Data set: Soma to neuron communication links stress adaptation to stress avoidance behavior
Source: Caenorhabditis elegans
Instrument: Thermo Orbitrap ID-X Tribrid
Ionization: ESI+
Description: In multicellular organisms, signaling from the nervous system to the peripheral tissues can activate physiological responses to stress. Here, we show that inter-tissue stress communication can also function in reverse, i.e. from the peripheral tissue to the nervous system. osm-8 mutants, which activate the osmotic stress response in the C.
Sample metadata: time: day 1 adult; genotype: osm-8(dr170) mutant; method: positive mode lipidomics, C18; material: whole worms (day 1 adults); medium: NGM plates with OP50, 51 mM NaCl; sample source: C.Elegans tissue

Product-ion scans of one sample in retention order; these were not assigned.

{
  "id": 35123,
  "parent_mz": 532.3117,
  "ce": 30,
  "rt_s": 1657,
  "mz": [59.060, 62.966, 88.112, 113.059],
  "abundance": [853, 614, 1000, 641]
}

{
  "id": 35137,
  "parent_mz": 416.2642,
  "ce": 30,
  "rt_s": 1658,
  "mz": [50.909, 88.112, 102.896, 193.817, 310.922, 404.138],
  "abundance": [367, 1000, 363, 387, 501, 401]
}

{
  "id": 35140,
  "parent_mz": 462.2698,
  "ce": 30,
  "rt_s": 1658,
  "mz": [70.028, 71.988, 88.112, 99.044, 102.128, 103.122, 134.087, 157.087, 169.086],
  "abundance": [348, 381, 1000, 672, 677, 386, 390, 543, 660]
}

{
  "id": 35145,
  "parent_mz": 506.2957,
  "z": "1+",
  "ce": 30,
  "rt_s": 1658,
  "mz": [59.060, 84.865, 88.112, 99.045, 101.059, 113.060, 384.103],
  "abundance": [346, 350, 1000, 429, 328, 329, 296]
}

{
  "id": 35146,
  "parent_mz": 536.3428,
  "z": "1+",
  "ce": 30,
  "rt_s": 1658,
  "mz": [65.464, 73.489, 99.044, 275.889, 422.918],
  "abundance": [879, 961, 1000, 959, 832]
}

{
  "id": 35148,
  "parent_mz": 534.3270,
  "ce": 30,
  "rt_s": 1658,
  "mz": [97.066, 116.337, 264.443],
  "abundance": [927, 1000, 858]
}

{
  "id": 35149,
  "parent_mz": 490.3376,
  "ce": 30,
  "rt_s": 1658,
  "mz": [72.911, 74.096, 97.064, 98.027, 289.220, 475.295],
  "abundance": [453, 539, 1000, 486, 509, 496]
}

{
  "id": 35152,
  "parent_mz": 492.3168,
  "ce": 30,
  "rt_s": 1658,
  "mz": [59.060, 115.076, 173.799, 238.197, 364.875],
  "abundance": [843, 792, 777, 892, 1000]
}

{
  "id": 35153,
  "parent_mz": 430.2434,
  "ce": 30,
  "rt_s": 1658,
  "mz": [88.112, 92.067, 133.165, 154.976, 265.994, 271.804],
  "abundance": [1000, 330, 353, 359, 335, 319]
}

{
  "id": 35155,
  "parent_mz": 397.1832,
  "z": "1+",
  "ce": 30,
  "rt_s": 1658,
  "mz": [51.343, 52.177, 59.060, 234.863, 338.071],
  "abundance": [907, 807, 1000, 932, 875]
}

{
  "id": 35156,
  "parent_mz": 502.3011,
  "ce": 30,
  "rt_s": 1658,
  "mz": [56.115, 56.406, 88.112, 102.128, 147.962],
  "abundance": [672, 672, 1000, 838, 701]
}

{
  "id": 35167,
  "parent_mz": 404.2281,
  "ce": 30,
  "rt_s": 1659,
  "mz": [59.060, 60.081, 88.112, 97.065, 123.082, 212.836],
  "abundance": [460, 396, 1000, 482, 503, 291]
}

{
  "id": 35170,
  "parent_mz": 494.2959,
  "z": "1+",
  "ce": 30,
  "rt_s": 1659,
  "mz": [59.061, 92.610, 97.064, 151.613, 169.243, 212.975],
  "abundance": [1000, 639, 592, 512, 542, 701]
}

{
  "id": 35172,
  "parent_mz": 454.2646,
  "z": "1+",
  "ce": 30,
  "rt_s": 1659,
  "mz": [72.124, 95.392, 439.144],
  "abundance": [1000, 832, 774]
}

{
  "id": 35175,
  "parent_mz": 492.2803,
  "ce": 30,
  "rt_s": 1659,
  "mz": [59.060, 88.112, 97.065, 123.080, 191.069],
  "abundance": [722, 941, 1000, 952, 765]
}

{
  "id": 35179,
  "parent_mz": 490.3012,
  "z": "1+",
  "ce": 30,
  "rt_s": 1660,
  "mz": [88.112, 112.004, 113.060, 263.717, 432.225],
  "abundance": [1000, 495, 663, 447, 497]
}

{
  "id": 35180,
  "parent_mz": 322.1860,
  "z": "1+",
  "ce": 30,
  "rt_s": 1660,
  "mz": [51.107, 269.230],
  "abundance": [1000, 993]
}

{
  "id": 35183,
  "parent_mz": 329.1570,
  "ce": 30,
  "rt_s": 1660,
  "mz": [73.831, 142.112, 329.157],
  "abundance": [634, 716, 1000]
}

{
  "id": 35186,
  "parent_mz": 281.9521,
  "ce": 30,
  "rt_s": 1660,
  "mz": [51.809, 95.403, 104.992, 125.013, 139.073],
  "abundance": [170, 211, 1000, 183, 161]
}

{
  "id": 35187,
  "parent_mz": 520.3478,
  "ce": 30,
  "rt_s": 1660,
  "mz": [57.001, 57.047, 59.060, 77.014, 88.112, 93.856, 123.081, 169.087, 460.177],
  "abundance": [458, 442, 531, 460, 1000, 592, 514, 491, 482]
}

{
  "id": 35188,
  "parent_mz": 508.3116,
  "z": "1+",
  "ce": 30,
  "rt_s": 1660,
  "mz": [57.006, 88.112, 211.239, 299.086],
  "abundance": [809, 1000, 851, 871]
}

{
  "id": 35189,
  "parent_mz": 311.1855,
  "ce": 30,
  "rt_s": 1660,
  "mz": [259.600],
  "abundance": [1000]
}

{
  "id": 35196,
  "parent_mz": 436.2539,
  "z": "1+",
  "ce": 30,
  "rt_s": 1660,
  "mz": [51.847, 56.094, 99.044, 148.545, 157.158],
  "abundance": [844, 799, 784, 1000, 760]
}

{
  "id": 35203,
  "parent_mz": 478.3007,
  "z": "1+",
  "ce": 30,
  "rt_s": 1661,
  "mz": [59.060, 88.112, 97.065, 99.044, 113.059, 115.075, 184.892],
  "abundance": [835, 779, 1000, 673, 909, 748, 622]
}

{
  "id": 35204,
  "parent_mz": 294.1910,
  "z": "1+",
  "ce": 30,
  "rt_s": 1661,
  "mz": [74.691, 89.301, 129.369, 145.731, 155.120, 171.291],
  "abundance": [697, 697, 781, 1000, 788, 676]
}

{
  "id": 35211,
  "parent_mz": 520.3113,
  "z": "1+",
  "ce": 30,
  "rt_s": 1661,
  "mz": [63.923, 72.890, 81.112, 88.112, 97.065, 110.079, 115.076],
  "abundance": [786, 648, 751, 913, 787, 665, 1000]
}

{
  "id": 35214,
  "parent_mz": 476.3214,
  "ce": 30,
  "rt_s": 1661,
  "mz": [59.061, 74.097, 88.112, 111.080, 123.080, 177.228, 272.311],
  "abundance": [921, 814, 1000, 798, 834, 652, 646]
}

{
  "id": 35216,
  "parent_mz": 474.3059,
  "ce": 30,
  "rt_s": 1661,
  "mz": [59.060, 85.029, 88.112, 223.018, 312.986, 357.680, 382.454],
  "abundance": [716, 443, 1000, 382, 371, 399, 372]
}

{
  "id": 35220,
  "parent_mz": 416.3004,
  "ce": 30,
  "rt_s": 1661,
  "mz": [73.890, 77.100, 88.112, 119.085, 157.144, 335.313],
  "abundance": [354, 341, 1000, 330, 329, 320]
}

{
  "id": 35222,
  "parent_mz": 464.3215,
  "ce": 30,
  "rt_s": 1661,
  "mz": [88.112, 96.056, 97.064, 99.044, 113.060, 369.691, 414.019],
  "abundance": [761, 638, 725, 788, 1000, 742, 729]
}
